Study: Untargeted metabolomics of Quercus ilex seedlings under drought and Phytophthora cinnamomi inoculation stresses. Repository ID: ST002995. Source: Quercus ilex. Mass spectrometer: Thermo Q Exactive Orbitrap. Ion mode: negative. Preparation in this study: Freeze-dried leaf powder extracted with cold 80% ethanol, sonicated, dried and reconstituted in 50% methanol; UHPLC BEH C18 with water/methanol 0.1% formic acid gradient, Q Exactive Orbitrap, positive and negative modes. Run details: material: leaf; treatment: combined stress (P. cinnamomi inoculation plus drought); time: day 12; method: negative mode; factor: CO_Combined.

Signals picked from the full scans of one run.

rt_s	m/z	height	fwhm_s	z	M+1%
274	617.2084	9.4e5	2	1	36
274	429.1036	1.9e6	2	1	21
274	217.0504	1.5e6	3	1	16
274	327.0518	9.6e5	2	1	17
274	407.1169	9.6e5	2	1	15
274	327.0719	6.0e6	3	1	16
274	551.0389	5.4e6	3	2	50
274	391.1010	1.9e6	3	1	16
274	323.0325	1.6e6	2	1	22
274	215.0350	1.2e6	3	1	15
275	361.1124	1.1e6	2	1	22
275	617.1298	9.1e5	4	1	36
275	113.9887	5.7e6	3	-	-
275	467.1193	2.9e6	2	1	20
275	617.0494	2.1e6	2	2	67
276	477.0673	6.6e6	4	1	22
276	531.1927	3.7e6	3	1	24
276	377.1239	1.3e6	3	1	20
276	860.0817	2.0e6	7	2	86
276	503.1771	1.7e6	3	1	24
276	579.1506	1.5e6	2	1	29
276	435.1294	1.5e6	3	1	25
276	393.1765	1.1e6	3	1	25
277	387.0485	5.9e6	3	1	20
277	403.0644	3.8e6	3	1	19
277	357.0590	3.8e6	3	1	17
277	325.0482	1.5e6	3	1	18
277	479.0348	1.3e6	3	2	52
277	517.0320	1.2e6	3	2	47
277	611.0676	1.2e6	3	2	58
277	469.1504	1.1e6	3	1	31
277	713.1504	1.0e6	3	1	35
277	881.1564	8.3e5	2	1	57
277	453.1035	2.6e6	3	1	24
277	239.0560	7.4e5	3	-	-
277	78.9590	2.2e6	9	-	-
277	508.1006	2.0e6	3	2	68
277	467.0360	1.7e6	4	2	46
277	1017.2094	1.7e6	3	1	67
277	227.0924	1.0e6	3	-	-
